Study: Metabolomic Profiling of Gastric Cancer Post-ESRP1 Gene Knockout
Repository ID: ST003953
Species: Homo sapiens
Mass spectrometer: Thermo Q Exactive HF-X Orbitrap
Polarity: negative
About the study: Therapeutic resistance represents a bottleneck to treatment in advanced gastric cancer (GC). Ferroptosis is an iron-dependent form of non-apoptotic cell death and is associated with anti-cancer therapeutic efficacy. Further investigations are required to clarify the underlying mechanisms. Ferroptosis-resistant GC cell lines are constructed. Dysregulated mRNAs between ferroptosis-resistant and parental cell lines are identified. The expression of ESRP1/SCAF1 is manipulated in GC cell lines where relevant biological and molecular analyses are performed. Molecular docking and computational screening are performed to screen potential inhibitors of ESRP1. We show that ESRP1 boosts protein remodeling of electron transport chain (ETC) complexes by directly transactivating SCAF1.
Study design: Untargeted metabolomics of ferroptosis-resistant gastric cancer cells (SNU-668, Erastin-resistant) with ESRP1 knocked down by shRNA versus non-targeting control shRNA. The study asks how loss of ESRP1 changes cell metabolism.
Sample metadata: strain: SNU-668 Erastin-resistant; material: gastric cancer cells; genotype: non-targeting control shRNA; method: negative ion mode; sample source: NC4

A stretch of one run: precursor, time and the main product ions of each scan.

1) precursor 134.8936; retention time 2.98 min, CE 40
strong (>30%): 92.0242 134.8936
medium (5-30%): 99.9247
weak (<5%): 74.0577 65.0144

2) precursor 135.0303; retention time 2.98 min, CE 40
strong (>30%): 135.0299 92.0243

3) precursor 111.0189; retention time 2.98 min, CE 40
strong (>30%): 111.0192
medium (5-30%): 108.4218 83.2545 61.3361 63.4437

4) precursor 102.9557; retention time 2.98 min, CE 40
strong (>30%): 74.9920 80.1532

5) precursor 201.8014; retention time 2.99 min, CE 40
strong (>30%): 164.8353 201.8017 166.8321
medium (5-30%): 156.9981 129.0034 123.8769 164.8675
weak (<5%): 197.8112 166.0108

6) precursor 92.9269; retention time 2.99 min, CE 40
strong (>30%): 92.9266

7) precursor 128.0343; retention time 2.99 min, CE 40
strong (>30%): 128.0346
medium (5-30%): 80.0906 112.2061

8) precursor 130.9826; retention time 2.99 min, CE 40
strong (>30%): 102.9877 115.9199

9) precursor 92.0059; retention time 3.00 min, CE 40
strong (>30%): 65.8509 80.0507 70.9223

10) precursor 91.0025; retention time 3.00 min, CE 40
strong (>30%): 59.2751

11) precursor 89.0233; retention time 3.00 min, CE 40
strong (>30%): 89.0233
weak (<5%): 87.0075 71.0128

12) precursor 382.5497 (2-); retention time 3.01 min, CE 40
strong (>30%): 78.9579 134.0462
medium (5-30%): 158.9250 382.5503 303.0989 686.1414 215.0558 315.0222 96.9678 357.0937 244.1203
weak (<5%): 148.1347 364.8138

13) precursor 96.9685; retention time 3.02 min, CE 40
strong (>30%): 78.9579
medium (5-30%): 79.9557
weak (<5%): 80.9237

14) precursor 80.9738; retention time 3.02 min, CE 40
strong (>30%): 55.2910 52.6099

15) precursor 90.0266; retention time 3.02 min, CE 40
strong (>30%): 90.0272

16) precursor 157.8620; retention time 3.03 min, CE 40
strong (>30%): 130.9826 102.9877
medium (5-30%): 86.9927 114.9877 70.9977 157.8618 131.9837 125.8721
weak (<5%): 61.9870 127.8687 131.0029 122.8926 103.9887

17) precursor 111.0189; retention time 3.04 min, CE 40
strong (>30%): 111.0183
medium (5-30%): 94.6147

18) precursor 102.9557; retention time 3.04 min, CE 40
strong (>30%): 76.2114 54.3273 73.4476

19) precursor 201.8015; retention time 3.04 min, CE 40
strong (>30%): 164.8353 201.8017 166.8328
medium (5-30%): 156.9990 129.0031 123.8769 164.8670
weak (<5%): 135.0307 175.0107 159.8547 156.1946

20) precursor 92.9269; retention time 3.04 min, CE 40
strong (>30%): 92.9272
medium (5-30%): 57.8469

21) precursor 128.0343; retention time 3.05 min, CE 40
strong (>30%): 128.0345
medium (5-30%): 88.0390

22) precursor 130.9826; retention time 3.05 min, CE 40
strong (>30%): 102.9872 115.9183
medium (5-30%): 109.0171 74.0486 51.0749

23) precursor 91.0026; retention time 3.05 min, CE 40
strong (>30%): 80.0428

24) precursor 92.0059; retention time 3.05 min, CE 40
strong (>30%): 80.0916 51.9923 72.9694 51.9683

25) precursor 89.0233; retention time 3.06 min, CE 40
strong (>30%): 89.0233
weak (<5%): 71.0128 87.0076 80.9389 80.0815

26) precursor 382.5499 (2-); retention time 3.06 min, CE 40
strong (>30%): 78.9578 134.0461
medium (5-30%): 206.0683 158.9240 686.1418 96.9686 382.5547 339.0761 315.0218 357.0912 215.0661 303.0747 115.0037 135.0488 687.1574 500.0582 76.6628
weak (<5%): 227.1222

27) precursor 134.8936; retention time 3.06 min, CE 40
strong (>30%): 134.8938 92.0243
weak (<5%): 74.0894 108.8984 80.0424 80.0545

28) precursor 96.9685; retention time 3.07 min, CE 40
strong (>30%): 78.9579
medium (5-30%): 79.9564
weak (<5%): 72.9008

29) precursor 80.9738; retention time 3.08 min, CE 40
strong (>30%): 65.2237

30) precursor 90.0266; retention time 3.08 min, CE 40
strong (>30%): 90.0268
medium (5-30%): 61.4902 66.7477 58.6525

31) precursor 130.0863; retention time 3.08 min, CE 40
strong (>30%): 130.0867
medium (5-30%): 102.9875 88.0389 80.1127 86.0906 111.1468

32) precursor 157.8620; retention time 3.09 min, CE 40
strong (>30%): 130.9826 102.9876
medium (5-30%): 86.9928 114.9876 157.8622 70.9977 125.8725 131.9837
weak (<5%): 61.9873 127.8689 130.0043 122.8925

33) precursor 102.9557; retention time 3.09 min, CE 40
strong (>30%): 56.1100 62.7698 95.8441 54.6407

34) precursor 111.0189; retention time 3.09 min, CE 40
strong (>30%): 111.0192
medium (5-30%): 77.1577 84.3459 90.2485 84.4455

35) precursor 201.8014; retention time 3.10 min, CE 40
strong (>30%): 164.8351 201.8010 166.8324
medium (5-30%): 156.9987 129.0035 123.8766 175.0084
weak (<5%): 128.1544 158.8461 165.8367 135.0298

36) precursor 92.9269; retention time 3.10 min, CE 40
strong (>30%): 92.9274
medium (5-30%): 59.1282 85.9172

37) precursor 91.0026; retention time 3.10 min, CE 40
strong (>30%): 51.5855

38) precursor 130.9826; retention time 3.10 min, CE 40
strong (>30%): 102.9875

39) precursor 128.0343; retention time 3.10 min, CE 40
strong (>30%): 128.0347
medium (5-30%): 88.0390 61.9869

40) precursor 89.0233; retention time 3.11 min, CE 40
strong (>30%): 89.0233
weak (<5%): 71.0127 87.0080 83.0807

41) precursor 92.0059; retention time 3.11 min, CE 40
strong (>30%): 81.0704 80.8452 50.7998

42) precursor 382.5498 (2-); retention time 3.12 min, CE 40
strong (>30%): 134.0462 78.9579 206.0676
medium (5-30%): 115.0018 382.5503 303.0663 158.9241 96.9685 315.0235 339.0746 215.0579 162.0762
weak (<5%): 71.0123 303.1403 686.1339 135.0492 60.3515 423.4578 121.5727 192.9890 80.9047 134.0697

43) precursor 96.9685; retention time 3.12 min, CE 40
strong (>30%): 78.9579
medium (5-30%): 79.9558

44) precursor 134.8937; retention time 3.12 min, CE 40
strong (>30%): 134.8934 92.0242
weak (<5%): 65.0132

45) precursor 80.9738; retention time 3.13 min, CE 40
strong (>30%): 80.9156
medium (5-30%): 80.1413

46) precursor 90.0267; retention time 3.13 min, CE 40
strong (>30%): 90.0268

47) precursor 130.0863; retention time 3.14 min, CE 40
strong (>30%): 130.0863
medium (5-30%): 102.9875

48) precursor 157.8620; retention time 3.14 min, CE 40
strong (>30%): 130.9826 102.9876
medium (5-30%): 86.9927 114.9876 157.8623 70.9977 125.8729 131.9836
weak (<5%): 61.9873 127.8695 122.8923

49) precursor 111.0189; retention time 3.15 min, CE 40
strong (>30%): 111.0196
medium (5-30%): 80.1491

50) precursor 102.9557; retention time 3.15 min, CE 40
strong (>30%): 74.9926 62.9063

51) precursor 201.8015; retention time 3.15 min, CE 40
strong (>30%): 164.8352 201.8017 166.8324
medium (5-30%): 156.9985 129.0035 116.0492 123.8766 142.0638 164.8669
weak (<5%): 175.0104 158.0005

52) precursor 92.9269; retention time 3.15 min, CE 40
strong (>30%): 92.9271
medium (5-30%): 59.4884 79.1136 51.8638

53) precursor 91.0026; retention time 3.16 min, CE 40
strong (>30%): 76.3889

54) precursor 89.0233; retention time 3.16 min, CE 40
strong (>30%): 89.0233
weak (<5%): 71.0128 87.0075

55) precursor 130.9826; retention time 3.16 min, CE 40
strong (>30%): 102.9874 115.9211

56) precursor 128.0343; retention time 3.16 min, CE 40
strong (>30%): 128.0339
medium (5-30%): 66.4930 123.4098

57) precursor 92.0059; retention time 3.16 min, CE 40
strong (>30%): 81.1963

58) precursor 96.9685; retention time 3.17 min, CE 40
strong (>30%): 78.9579
medium (5-30%): 79.9564

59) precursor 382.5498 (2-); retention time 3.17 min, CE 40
strong (>30%): 78.9580 134.0462
medium (5-30%): 206.0677 158.9246 315.0244 303.0697 686.1486 382.5493 339.0821 687.1519 215.0556 96.9691 115.0037 346.0482
weak (<5%): 93.3822 55.0727

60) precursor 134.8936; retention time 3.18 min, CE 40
strong (>30%): 134.8937 92.0243
weak (<5%): 99.9243 65.0132 68.0510
